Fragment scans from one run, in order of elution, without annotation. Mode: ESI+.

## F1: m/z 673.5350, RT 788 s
75.0260 = 999; 89.0416 = 32; 93.0366 = 61; 117.0728 = 318; 286.2191 = 230; 304.2289 = 98; 328.2655 = 102

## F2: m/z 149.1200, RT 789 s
59.0493 = 725; 73.0647 = 999; 80.0045 = 52; 121.0282 = 86

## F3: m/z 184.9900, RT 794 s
69.0448 = 142; 75.0260 = 167; 99.9692 = 26; 141.0282 = 20; 143.0635 = 464; 167.0997 = 999; 168.1026 = 35; 169.0794 = 121

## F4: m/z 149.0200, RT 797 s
59.0493 = 535; 73.0646 = 999; 74.0679 = 24; 121.0285 = 51; 122.1212 = 31; 149.0231 = 528

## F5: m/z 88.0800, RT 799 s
59.8977 = 139; 70.0648 = 999

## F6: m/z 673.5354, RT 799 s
75.0260 = 999; 93.0366 = 60; 117.0729 = 349; 286.2188 = 158; 304.2282 = 97; 328.2659 = 98

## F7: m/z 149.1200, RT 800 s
59.0493 = 599; 73.0647 = 999; 80.0707 = 59; 117.9869 = 60; 118.8338 = 57; 136.9073 = 49

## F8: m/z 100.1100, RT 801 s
55.0543 = 63; 59.0606 = 999; 76.9194 = 47; 83.0852 = 97; 100.1119 = 202

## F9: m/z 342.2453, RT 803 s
58.8937 = 30; 75.0260 = 999; 117.0730 = 171; 184.8571 = 38; 300.1974 = 48; 301.1408 = 328

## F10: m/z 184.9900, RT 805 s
69.0447 = 126; 75.0259 = 192; 143.0632 = 474; 167.0996 = 999; 168.1022 = 57; 169.0789 = 88

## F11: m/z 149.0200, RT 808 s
59.0493 = 521; 73.0648 = 999; 121.0282 = 67; 149.0232 = 744

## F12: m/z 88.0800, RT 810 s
64.0704 = 389; 70.0650 = 999

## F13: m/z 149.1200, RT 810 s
57.9084 = 33; 59.0494 = 614; 64.0771 = 35; 73.0647 = 999; 121.0281 = 71

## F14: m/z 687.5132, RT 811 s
54.9338 = 26; 66.0473 = 21; 73.0466 = 42; 75.0260 = 999; 93.0365 = 28; 95.1068 = 24; 117.0730 = 318; 132.1261 = 25; 226.1797 = 107; 271.1505 = 30; 286.2187 = 112; 328.2683 = 39; 342.2460 = 47; 388.6747 = 28; 548.0369 = 28; 551.8235 = 31

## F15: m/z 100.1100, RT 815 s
55.0544 = 47; 59.0606 = 999; 83.0853 = 173; 100.1119 = 326

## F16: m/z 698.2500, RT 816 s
73.0467 = 134; 86.9284 = 20; 149.0447 = 446; 167.0552 = 27; 207.0320 = 34; 209.0116 = 159; 210.9900 = 22; 221.0840 = 999; 222.0854 = 80; 225.0425 = 502; 226.0450 = 20; 227.0221 = 155; 239.0943 = 209; 281.0510 = 240; 282.0519 = 22; 295.1031 = 109; 299.0613 = 118

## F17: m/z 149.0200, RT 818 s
59.0493 = 580; 73.0647 = 999; 133.9627 = 29; 149.0230 = 399

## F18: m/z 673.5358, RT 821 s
75.0260 = 999; 93.0365 = 53; 117.0728 = 281; 286.2192 = 209; 287.2232 = 28; 304.2299 = 92; 328.2654 = 103

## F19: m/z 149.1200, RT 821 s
59.0493 = 494; 63.9689 = 40; 63.9723 = 45; 73.0647 = 999; 106.8947 = 41; 121.0284 = 45

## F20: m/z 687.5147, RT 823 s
75.0260 = 999; 117.0729 = 297; 149.0448 = 23; 183.1743 = 23; 226.1796 = 83; 286.2190 = 107; 300.1978 = 21; 304.2310 = 27; 328.2675 = 58

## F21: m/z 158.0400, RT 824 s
102.0913 = 999

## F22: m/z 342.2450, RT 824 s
75.0260 = 999; 93.0369 = 58; 96.0541 = 50; 97.0478 = 47; 97.9353 = 53; 105.0953 = 50; 117.0728 = 130; 174.0389 = 57; 183.1754 = 62; 271.8166 = 57; 301.1417 = 466; 326.8251 = 60

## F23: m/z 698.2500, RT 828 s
73.0467 = 164; 149.0447 = 554; 167.0558 = 69; 207.0328 = 56; 209.0114 = 159; 210.9906 = 23; 221.0840 = 999; 222.0857 = 88; 225.0426 = 577; 226.0427 = 30; 227.0216 = 108; 239.0942 = 245; 281.0510 = 328; 282.0491 = 20; 295.1038 = 119; 299.0606 = 158

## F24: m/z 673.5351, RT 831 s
75.0260 = 999; 89.0416 = 37; 93.0366 = 70; 117.0728 = 301; 286.2193 = 198; 304.2296 = 93; 328.2650 = 83

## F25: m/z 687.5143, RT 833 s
73.0468 = 22; 75.0260 = 999; 93.0364 = 51; 117.0729 = 299; 226.1797 = 85; 286.2186 = 122; 300.1994 = 50; 304.2306 = 47; 328.2666 = 77

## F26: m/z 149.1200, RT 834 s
59.0494 = 622; 73.0648 = 999; 74.0680 = 34; 121.0284 = 78

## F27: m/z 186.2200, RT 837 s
57.0698 = 44; 69.0447 = 999; 70.0474 = 21; 75.0259 = 419; 77.0216 = 42; 93.0695 = 22; 95.0320 = 49; 103.9552 = 45; 133.1007 = 37; 143.0634 = 410; 144.0650 = 55; 145.0593 = 382; 167.0995 = 687; 168.1020 = 280; 169.0803 = 28; 169.0967 = 39; 171.0744 = 37; 186.2213 = 458

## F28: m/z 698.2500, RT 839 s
73.0467 = 157; 149.0446 = 526; 167.0553 = 49; 207.0323 = 41; 209.0113 = 174; 210.9903 = 45; 221.0839 = 999; 222.0855 = 95; 225.0426 = 481; 226.0418 = 30; 227.0217 = 164; 239.0944 = 226; 281.0506 = 311; 282.0525 = 45; 295.1026 = 100; 299.0620 = 146

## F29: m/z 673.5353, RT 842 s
75.0259 = 999; 89.0415 = 36; 93.0365 = 56; 117.0727 = 315; 286.2192 = 216; 304.2295 = 91; 328.2661 = 99

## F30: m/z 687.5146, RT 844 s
73.0471 = 22; 75.0260 = 999; 89.0416 = 31; 93.0366 = 46; 117.0728 = 341; 226.1796 = 106; 286.2195 = 97; 315.9979 = 28; 328.2648 = 85; 342.2438 = 30; 609.3170 = 26; 609.4177 = 27; 609.6973 = 28

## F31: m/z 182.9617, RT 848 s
69.0447 = 213; 75.0260 = 259; 99.9693 = 22; 143.0634 = 479; 167.0998 = 999; 169.0794 = 95

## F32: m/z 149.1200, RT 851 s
59.0493 = 632; 73.0647 = 999; 91.0972 = 39; 121.0284 = 82; 125.0824 = 38

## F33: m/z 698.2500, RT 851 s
73.0467 = 160; 149.0448 = 540; 167.0554 = 38; 207.0324 = 33; 209.0109 = 149; 221.0840 = 999; 222.0850 = 72; 225.0425 = 556; 226.0450 = 25; 227.0218 = 134; 239.0943 = 220; 281.0508 = 298; 295.1027 = 66; 299.0611 = 169

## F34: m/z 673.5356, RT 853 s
75.0260 = 999; 93.0365 = 68; 117.0728 = 345; 286.2192 = 209; 304.2294 = 87; 328.2659 = 100

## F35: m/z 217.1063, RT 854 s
64.0834 = 56; 83.0487 = 81; 111.0444 = 110; 135.9262 = 292; 151.0575 = 69; 155.0700 = 565; 173.0807 = 337; 217.1051 = 999

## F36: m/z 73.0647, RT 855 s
72.0807 = 296; 73.0646 = 999

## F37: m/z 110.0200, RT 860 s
56.9648 = 99; 61.0074 = 81; 68.9934 = 254; 70.0125 = 126; 71.9402 = 553; 72.9371 = 966; 74.9374 = 62; 77.9987 = 865; 78.9989 = 999; 82.9961 = 256; 83.9966 = 274; 87.0040 = 656; 88.0041 = 779; 90.9475 = 300; 97.9531 = 71; 97.9687 = 99; 98.9612 = 266

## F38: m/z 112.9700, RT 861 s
56.9649 = 91; 71.9401 = 220; 72.9369 = 471; 79.9965 = 999; 84.9944 = 161; 89.0018 = 986; 90.0006 = 380; 91.0005 = 90; 99.9486 = 155; 100.9567 = 464

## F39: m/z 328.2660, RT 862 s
75.0260 = 999; 84.9597 = 60; 93.0364 = 105; 98.9841 = 149; 117.0728 = 149; 189.8756 = 81; 190.8728 = 78; 207.8860 = 94; 208.8834 = 85; 217.8715 = 103; 218.8677 = 96; 236.8783 = 79; 245.8645 = 192; 246.8621 = 225; 263.8751 = 147; 264.8722 = 107; 286.2194 = 171; 304.2295 = 66

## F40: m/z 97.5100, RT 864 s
56.0496 = 375; 56.9649 = 999; 65.8898 = 129; 69.9172 = 153; 70.9664 = 146; 71.9403 = 149; 72.8876 = 139; 72.9370 = 248; 88.9857 = 162; 90.9476 = 182

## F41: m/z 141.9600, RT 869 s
56.9422 = 35; 56.9650 = 90; 61.0074 = 827; 67.9349 = 42; 70.0125 = 999; 77.0200 = 39; 79.0177 = 374; 86.0254 = 36; 88.0227 = 27; 97.9683 = 40; 100.9566 = 74; 102.0126 = 27; 108.9613 = 70; 113.9636 = 99; 124.9562 = 22; 126.9719 = 51; 141.9589 = 28

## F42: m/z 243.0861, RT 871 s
84.9596 = 169; 113.9635 = 75; 115.9790 = 76; 116.9631 = 361; 131.9741 = 65; 137.0592 = 63; 140.0469 = 148; 141.9586 = 60; 155.0697 = 272; 158.9734 = 64; 159.9689 = 85; 160.9498 = 56; 160.9636 = 74; 160.9892 = 999; 161.0110 = 430; 179.0000 = 312; 181.0489 = 79; 225.0551 = 59

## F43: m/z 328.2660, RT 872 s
75.0260 = 999; 89.0414 = 52; 93.0363 = 78; 98.9841 = 265; 117.0729 = 135; 172.8618 = 51; 190.8724 = 217; 208.8827 = 164; 218.8671 = 327; 236.8774 = 239; 245.8655 = 28; 246.8619 = 657; 263.8759 = 21; 264.8729 = 233; 286.2191 = 137; 304.2286 = 58

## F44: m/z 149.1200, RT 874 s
59.0493 = 527; 73.0121 = 60; 73.0647 = 999; 74.0678 = 40; 82.0174 = 135; 87.0278 = 234; 91.0224 = 51; 96.0330 = 544; 100.9908 = 40; 104.0085 = 54; 105.0331 = 39; 105.0387 = 252; 111.9682 = 45; 113.9633 = 56; 121.0283 = 136; 122.0188 = 59; 132.0033 = 152; 145.0170 = 200

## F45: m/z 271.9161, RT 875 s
84.9593 = 32; 109.0628 = 31; 123.0438 = 53; 137.0595 = 999; 137.0927 = 33; 138.0629 = 137; 161.0592 = 70; 189.0207 = 174; 230.2119 = 34; 230.8904 = 266

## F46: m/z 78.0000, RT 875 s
61.0107 = 363; 63.9980 = 999

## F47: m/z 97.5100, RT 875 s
56.0495 = 187; 56.9648 = 683; 67.9669 = 141; 72.9369 = 999; 77.9986 = 245

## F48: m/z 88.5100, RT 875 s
61.0286 = 999; 70.0650 = 935; 72.0443 = 444

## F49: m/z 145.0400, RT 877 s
62.9292 = 149; 63.0039 = 51; 72.0090 = 42; 82.0650 = 30; 84.9596 = 44; 99.0439 = 24; 100.0756 = 189; 103.9555 = 999; 104.0086 = 327; 121.9661 = 331; 122.0191 = 316; 131.9616 = 58; 135.9818 = 31; 136.0350 = 30

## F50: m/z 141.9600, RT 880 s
56.9423 = 66; 56.9648 = 76; 61.0074 = 703; 70.0125 = 999; 72.9369 = 23; 77.0202 = 24; 79.0177 = 429; 97.9687 = 110; 100.9566 = 59; 102.0128 = 62; 113.9635 = 195

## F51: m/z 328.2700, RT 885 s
75.0260 = 701; 93.0365 = 28; 98.9841 = 410; 117.0728 = 173; 172.8628 = 27; 190.8721 = 131; 208.8830 = 154; 218.8672 = 311; 236.8780 = 170; 245.8662 = 36; 246.8620 = 999; 264.8721 = 387; 278.8880 = 21; 286.2187 = 135

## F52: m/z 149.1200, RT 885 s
59.0493 = 537; 65.0384 = 33; 73.0119 = 38; 73.0647 = 999; 74.0680 = 43; 82.0173 = 76; 87.0278 = 148; 91.0228 = 44; 96.0330 = 322; 104.0085 = 123; 105.0329 = 40; 105.0389 = 141; 105.9627 = 39; 113.9634 = 66; 121.0283 = 212; 122.0191 = 94; 132.0034 = 316; 145.0170 = 104

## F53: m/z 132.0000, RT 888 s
72.9370 = 416; 73.0648 = 69; 75.0260 = 138; 77.9986 = 55; 78.9988 = 352; 79.9965 = 173; 83.9965 = 55; 84.9944 = 48; 87.0041 = 76; 88.0041 = 419; 89.0018 = 206; 98.9613 = 76; 113.9636 = 999; 114.9660 = 234; 115.9639 = 908; 117.9594 = 401; 127.9793 = 90; 129.9796 = 59

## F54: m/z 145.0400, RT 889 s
60.9867 = 28; 62.9291 = 158; 63.0038 = 32; 72.0090 = 46; 82.0648 = 26; 84.9595 = 86; 100.0755 = 148; 103.9554 = 999; 104.0085 = 469; 121.9660 = 332; 122.0190 = 420; 131.9615 = 56; 135.9816 = 37; 136.0345 = 50

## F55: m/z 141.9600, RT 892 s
56.9422 = 32; 56.9649 = 73; 60.0444 = 25; 61.0074 = 772; 70.0125 = 999; 72.9370 = 29; 77.0203 = 61; 79.0177 = 396; 86.0253 = 32; 88.0228 = 31; 95.0854 = 31; 97.9685 = 24; 100.9564 = 29; 102.0129 = 56; 113.9636 = 90

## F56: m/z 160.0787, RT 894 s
56.9424 = 90; 72.9370 = 130; 74.0417 = 29; 75.0260 = 171; 92.0525 = 134; 97.9686 = 340; 103.0541 = 49; 105.0695 = 25; 113.9635 = 999; 114.0913 = 34; 114.9649 = 25; 117.9592 = 29; 118.0317 = 243; 127.9790 = 63; 131.0490 = 105; 133.0646 = 94; 136.0421 = 41; 141.9584 = 107

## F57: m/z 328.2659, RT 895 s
75.0259 = 999; 93.0361 = 52; 98.9839 = 540; 117.0726 = 137; 172.8621 = 78; 190.8720 = 224; 208.8825 = 254; 218.8673 = 332; 236.8770 = 222; 246.8614 = 673; 264.8718 = 255; 278.8872 = 25; 286.2197 = 109; 304.2298 = 35; 309.9980 = 26

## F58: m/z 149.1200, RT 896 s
59.0493 = 541; 65.0384 = 34; 73.0120 = 41; 73.0647 = 999; 74.0677 = 30; 82.0173 = 81; 87.0277 = 121; 91.0227 = 61; 96.0330 = 356; 104.0085 = 101; 105.0387 = 218; 112.0459 = 41; 113.9636 = 53; 121.0283 = 216; 122.0191 = 77; 130.9660 = 46; 132.0033 = 271; 145.0170 = 102

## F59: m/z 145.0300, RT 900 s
60.9867 = 36; 62.9292 = 144; 63.0037 = 23; 72.0089 = 40; 82.0651 = 40; 84.9595 = 115; 98.0599 = 22; 99.0438 = 24; 100.0755 = 227; 103.9554 = 999; 104.0084 = 568; 121.9659 = 332; 122.0190 = 473; 131.9614 = 55; 135.9815 = 35; 136.0346 = 45

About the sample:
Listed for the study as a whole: Bacteria, Fungi
Mass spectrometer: Q Exactive Plus
Preparation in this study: Wood shavings (20 mg) extracted in 50/50 methanol/water overnight; swabs extracted in ethanol; dried and reconstituted in 5% acetonitrile/water with 0.1% formic acid; reverse phase LC-MS/MS on Q Exactive Plus.
This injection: material: wood shavings extract; method: reverse phase LC-MS/MS, Q Exactive Plus; extract: 50% methanol soak
Study: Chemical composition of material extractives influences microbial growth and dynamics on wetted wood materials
